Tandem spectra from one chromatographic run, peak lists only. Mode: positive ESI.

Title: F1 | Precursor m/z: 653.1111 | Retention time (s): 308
[177.1231,3]
[264.7510,3]
[301.0712,100]
[301.1676,4]
[302.0689,16]
[303.0709,4]
[477.0973,11]
[477.1559,8]
[478.1014,6]
[513.9941,5]

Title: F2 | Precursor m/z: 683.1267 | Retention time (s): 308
[331.0807,100]
[332.0833,22]
[507.1094,15]

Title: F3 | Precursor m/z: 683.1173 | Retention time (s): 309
[113.0222,3]
[159.0283,3]
[331.0802,100]
[332.0894,9]
[332.1358,8]
[333.0842,7]
[507.1175,8]
[507.1809,6]

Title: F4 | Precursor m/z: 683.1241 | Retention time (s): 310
[331.0826,100]
[332.0836,24]
[333.0889,3]
[507.1089,9]
[508.1199,5]

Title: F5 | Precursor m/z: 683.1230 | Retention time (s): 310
[331.0797,100]
[331.2152,3]
[332.0823,20]
[333.0846,2]
[507.1141,12]
[508.1195,3]

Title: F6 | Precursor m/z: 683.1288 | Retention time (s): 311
[331.0804,100]
[332.0830,25]
[333.0830,5]
[507.1118,12]
[507.2690,2]
[508.1195,5]

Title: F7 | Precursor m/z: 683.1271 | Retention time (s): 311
[331.0829,100]
[332.0813,13]
[507.1088,12]
[508.1213,4]

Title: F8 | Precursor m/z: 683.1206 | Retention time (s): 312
[331.0805,100]
[331.2041,3]
[332.0792,17]
[333.0949,3]
[507.1136,13]
[508.1065,3]

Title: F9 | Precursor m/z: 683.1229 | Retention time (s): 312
[331.0807,100]
[332.0845,14]
[333.0862,3]
[507.1416,10]
[508.1070,4]

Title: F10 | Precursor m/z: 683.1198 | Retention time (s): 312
[159.0272,2]
[331.0804,100]
[331.2144,3]
[332.0860,17]
[333.0845,4]
[507.1152,10]
[508.1301,4]

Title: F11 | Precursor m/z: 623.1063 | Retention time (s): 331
[163.0399,36]
[227.0665,4]
[271.0600,100]
[272.0587,15]
[317.0643,21]
[325.0883,11]
[326.1089,5]
[447.0941,6]
[448.1364,5]
[479.1162,4]

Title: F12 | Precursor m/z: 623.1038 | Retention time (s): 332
[85.0268,6]
[129.0615,8]
[163.0418,33]
[271.0623,100]
[272.0640,16]
[309.0967,6]
[317.0578,9]
[325.0950,13]
[447.0883,11]
[479.1593,6]

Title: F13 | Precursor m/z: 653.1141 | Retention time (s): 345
[71.0487,5]
[85.0280,5]
[301.0695,100]
[302.0726,24]
[303.0768,8]
[325.1019,4]
[397.0269,5]
[477.1130,9]

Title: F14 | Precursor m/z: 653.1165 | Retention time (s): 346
[301.0697,100]
[302.0768,13]
[303.0831,3]
[477.0949,7]
[478.1126,4]
[536.0642,3]

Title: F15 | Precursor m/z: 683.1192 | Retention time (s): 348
[331.0799,100]
[332.0852,22]
[507.1225,8]
[508.1456,5]

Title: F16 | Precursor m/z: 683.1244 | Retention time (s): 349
[283.0837,5]
[331.0832,100]
[332.0882,24]
[333.0832,5]
[334.0752,4]
[507.1416,10]
[507.7572,4]

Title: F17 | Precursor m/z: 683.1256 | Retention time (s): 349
[331.0802,100]
[332.0836,18]
[333.0865,4]
[483.9966,3]
[507.1028,8]
[507.1547,4]

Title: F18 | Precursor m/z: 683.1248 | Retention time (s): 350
[177.0338,2]
[177.0599,3]
[197.2220,2]
[331.0809,100]
[331.2182,3]
[332.0842,16]
[490.1414,2]
[507.1084,13]
[508.1222,4]

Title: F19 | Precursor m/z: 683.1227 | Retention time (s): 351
[331.0807,100]
[332.0853,21]
[333.0803,3]
[507.1145,9]
[508.1154,4]

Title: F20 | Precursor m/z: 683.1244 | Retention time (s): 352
[331.0812,100]
[332.0856,19]
[333.0835,4]
[507.1102,15]
[508.1188,3]

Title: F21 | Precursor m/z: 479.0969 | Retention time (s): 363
[98.0396,3]
[163.0393,47]
[164.0413,7]
[285.0390,4]
[286.0573,3]
[317.0629,100]
[318.0659,20]
[318.1341,4]
[325.0817,11]
[326.0861,5]

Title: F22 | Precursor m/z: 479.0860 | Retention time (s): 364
[163.0379,46]
[165.0546,4]
[259.0565,4]
[297.0691,5]
[315.0976,5]
[317.0671,100]
[318.0748,12]
[319.0645,4]
[325.0879,13]
[326.0939,4]

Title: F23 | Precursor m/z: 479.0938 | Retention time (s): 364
[163.0382,42]
[163.1070,4]
[164.0414,7]
[177.0802,5]
[317.0664,100]
[318.0628,17]
[319.1199,4]
[325.1067,9]

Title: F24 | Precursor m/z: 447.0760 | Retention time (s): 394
[149.0967,8]
[271.0595,100]
[272.0649,22]
[273.0631,5]
[287.0557,10]

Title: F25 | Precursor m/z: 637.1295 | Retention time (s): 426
[177.0536,21]
[245.0793,6]
[285.0780,100]
[285.1936,6]
[286.0764,11]
[292.1145,6]
[351.1318,5]
[461.1194,9]

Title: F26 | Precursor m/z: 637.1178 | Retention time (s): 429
[177.0558,16]
[270.0452,4]
[285.0758,100]
[286.0826,14]
[461.1006,6]

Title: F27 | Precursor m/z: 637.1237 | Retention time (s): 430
[177.0547,14]
[285.0758,100]
[286.0791,26]
[339.1094,4]
[461.1085,7]
[612.3713,4]

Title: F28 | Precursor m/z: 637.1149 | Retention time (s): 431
[177.0558,6]
[231.0576,5]
[285.0757,100]
[285.1769,3]
[285.2405,3]
[286.0821,15]
[286.1717,3]
[287.0944,3]
[461.1077,11]
[462.1177,3]

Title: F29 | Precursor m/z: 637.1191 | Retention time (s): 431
[177.0584,6]
[233.0800,4]
[285.0755,100]
[286.0821,17]
[287.0781,3]
[339.1157,3]
[461.1134,9]
[462.1236,3]

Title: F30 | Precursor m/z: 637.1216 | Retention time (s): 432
[159.0284,3]
[177.0570,7]
[179.0669,4]
[285.0757,100]
[286.0831,17]
[339.1048,4]
[461.1061,14]
[462.1081,2]
[485.1508,3]

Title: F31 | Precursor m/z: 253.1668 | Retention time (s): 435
[81.0699,20]
[93.0707,30]
[105.0699,32]
[107.0858,33]
[119.0870,21]
[133.1011,25]
[147.1148,43]
[149.1334,100]
[159.1170,26]
[189.1635,28]

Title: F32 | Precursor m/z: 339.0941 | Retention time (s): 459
[97.0318,6]
[145.0283,25]
[147.1169,4]
[149.0564,7]
[177.0541,100]
[178.0558,10]

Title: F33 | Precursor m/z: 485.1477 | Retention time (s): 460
[71.0488,16]
[85.0276,32]
[129.0526,26]
[135.1127,9]
[147.0686,6]
[177.0548,100]
[178.0569,16]
[219.1752,6]
[321.1316,5]
[339.1069,14]

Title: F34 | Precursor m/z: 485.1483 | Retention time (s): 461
[71.0496,33]
[85.0272,58]
[127.0435,8]
[129.0575,18]
[135.1152,8]
[145.0323,13]
[147.0628,12]
[177.0546,100]
[178.0552,8]
[339.1052,30]

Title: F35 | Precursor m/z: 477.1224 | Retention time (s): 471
[134.1443,5]
[177.0544,13]
[301.0592,6]
[312.2034,6]
[315.0895,100]
[316.0931,39]

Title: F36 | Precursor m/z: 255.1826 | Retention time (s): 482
[81.0687,44]
[93.0693,41]
[95.0841,55]
[105.0690,24]
[107.0848,100]
[109.1005,51]
[121.0997,42]
[123.1160,22]
[163.1082,27]
[163.1452,22]

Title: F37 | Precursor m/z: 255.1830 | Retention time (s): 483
[79.0538,30]
[81.0691,41]
[83.0848,21]
[93.0707,39]
[95.0859,66]
[107.0854,100]
[109.1017,50]
[121.1011,46]
[135.1169,25]
[163.1474,19]

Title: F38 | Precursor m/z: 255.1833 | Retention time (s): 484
[81.0689,27]
[93.0701,44]
[95.0857,39]
[105.0681,18]
[107.0852,100]
[109.1010,33]
[121.1004,33]
[123.1161,19]
[135.1194,22]
[163.1105,19]

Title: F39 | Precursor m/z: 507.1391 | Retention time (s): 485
[177.0544,38]
[181.1181,8]
[201.1594,7]
[219.1686,7]
[237.1850,85]
[238.1924,7]
[255.1977,6]
[339.1063,4]
[345.0985,100]
[346.1029,28]

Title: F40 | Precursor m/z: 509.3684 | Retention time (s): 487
[149.0902,5]
[167.1005,5]
[177.0596,10]
[177.1632,6]
[181.1205,7]
[219.1723,6]
[237.1856,100]
[238.1880,13]
[255.1933,10]
[345.0953,6]

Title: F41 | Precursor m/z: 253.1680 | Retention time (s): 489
[81.0691,29]
[93.0699,44]
[95.0856,46]
[105.0705,35]
[107.0860,100]
[109.1000,40]
[121.1014,46]
[149.1331,36]
[159.1165,36]
[163.1121,33]

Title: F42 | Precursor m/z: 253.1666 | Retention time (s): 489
[93.0707,49]
[95.0869,37]
[105.0697,32]
[107.0847,100]
[109.1011,37]
[119.0842,34]
[121.0990,49]
[149.1333,41]
[159.1175,36]
[163.1484,26]

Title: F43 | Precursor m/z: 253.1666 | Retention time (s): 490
[81.0681,39]
[93.0698,65]
[95.0857,49]
[105.0705,31]
[107.0847,100]
[109.1005,50]
[121.1025,38]
[149.1336,42]
[159.1164,51]
[163.1102,26]

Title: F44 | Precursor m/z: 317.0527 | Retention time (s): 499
[93.0682,6]
[154.0728,7]
[155.0848,9]
[199.0732,11]
[201.1039,8]
[213.0886,29]
[214.0936,6]
[302.0416,100]
[303.0446,27]

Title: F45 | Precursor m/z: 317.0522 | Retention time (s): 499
[155.0889,7]
[167.9982,6]
[169.0994,7]
[193.9336,6]
[199.0772,10]
[213.0905,21]
[214.0948,9]
[302.0438,100]
[303.0526,12]
[304.0449,6]

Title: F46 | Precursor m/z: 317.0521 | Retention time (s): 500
[69.0682,6]
[169.1007,5]
[197.0861,5]
[199.0712,11]
[213.0902,13]
[214.0878,4]
[214.1266,5]
[302.0419,100]
[303.0506,9]
[304.0462,6]

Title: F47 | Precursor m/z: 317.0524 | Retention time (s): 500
[69.0723,7]
[213.0934,15]
[214.0948,10]
[249.1244,5]
[302.0443,100]
[303.0424,16]

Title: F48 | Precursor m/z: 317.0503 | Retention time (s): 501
[93.0753,5]
[168.0059,6]
[171.0770,5]
[173.0904,5]
[213.0893,10]
[214.0883,4]
[302.0423,100]
[303.0447,23]

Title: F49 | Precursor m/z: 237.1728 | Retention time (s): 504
[81.0685,47]
[93.0708,56]
[95.0858,100]
[107.0858,53]
[109.1013,46]
[119.0844,51]
[121.1006,42]
[159.1162,47]
[161.1328,53]
[179.1426,52]

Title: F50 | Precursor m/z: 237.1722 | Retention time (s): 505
[81.0708,48]
[93.0690,60]
[95.0853,95]
[105.0710,55]
[107.0851,77]
[109.1006,58]
[119.0846,54]
[151.1138,51]
[161.1319,57]
[179.1429,100]

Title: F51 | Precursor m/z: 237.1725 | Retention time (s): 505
[71.0485,35]
[81.0701,45]
[95.0854,64]
[107.0855,44]
[109.1010,41]
[119.0863,48]
[121.1020,47]
[151.1119,58]
[161.1338,40]
[179.1438,100]

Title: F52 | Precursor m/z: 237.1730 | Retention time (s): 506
[71.0489,39]
[81.0697,51]
[93.0693,29]
[95.0859,71]
[107.0860,45]
[109.1016,30]
[119.0851,37]
[121.1024,32]
[151.1125,42]
[179.1429,100]

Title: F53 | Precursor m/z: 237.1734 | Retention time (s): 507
[81.0688,48]
[93.0709,37]
[95.0867,65]
[105.0703,38]
[107.0849,52]
[119.0844,50]
[121.1004,47]
[151.1115,67]
[161.1313,59]
[179.1413,100]

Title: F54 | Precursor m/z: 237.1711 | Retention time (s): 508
[71.0485,49]
[81.0708,47]
[93.0696,53]
[95.0859,81]
[107.0859,79]
[119.0863,55]
[121.1008,51]
[151.1119,65]
[161.1289,60]
[179.1457,100]

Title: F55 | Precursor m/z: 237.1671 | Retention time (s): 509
[93.0701,52]
[95.0862,79]
[105.0701,51]
[107.0862,100]
[109.1008,58]
[119.0860,60]
[145.1007,47]
[159.1160,63]
[161.1321,56]
[179.1421,64]

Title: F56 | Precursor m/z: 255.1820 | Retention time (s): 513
[85.0640,54]
[93.0689,30]
[105.0695,33]
[107.0872,22]
[133.0999,23]
[135.1183,29]
[149.1324,25]
[159.1153,100]
[161.1323,36]
[201.1634,34]

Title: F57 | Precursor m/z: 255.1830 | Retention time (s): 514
[85.0639,62]
[95.0864,24]
[105.0695,36]
[107.0860,28]
[119.0867,33]
[133.1007,26]
[135.1156,23]
[159.1169,100]
[161.1326,41]
[201.1637,36]

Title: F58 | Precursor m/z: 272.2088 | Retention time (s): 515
[85.0637,48]
[95.0863,33]
[121.1016,37]
[135.1141,44]
[159.1157,100]
[161.1325,69]
[175.1496,46]
[191.1781,35]
[201.1620,43]
[219.1747,50]

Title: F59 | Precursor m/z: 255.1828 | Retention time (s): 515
[85.0647,63]
[95.0855,21]
[105.0700,24]
[119.0862,25]
[121.1027,18]
[135.1157,22]
[149.1333,18]
[159.1171,100]
[161.1332,49]
[201.1638,31]

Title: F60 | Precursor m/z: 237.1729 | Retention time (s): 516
[85.0642,87]
[95.0852,85]
[105.0693,75]
[107.0837,70]
[109.1018,61]
[119.0859,68]
[121.1003,58]
[135.1162,62]
[159.1170,100]
[161.1308,99]

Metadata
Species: Eremophila biserrata
Mass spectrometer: micrOTOF-Q II
This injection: material: leaf extract; setting: eremean; phylogenetic clade: h14
Study: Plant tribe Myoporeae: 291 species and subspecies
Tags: Eremophila, Scrophulariaceae, Myoporeae, diterpenoid, serrulatane, viscidane
Accession: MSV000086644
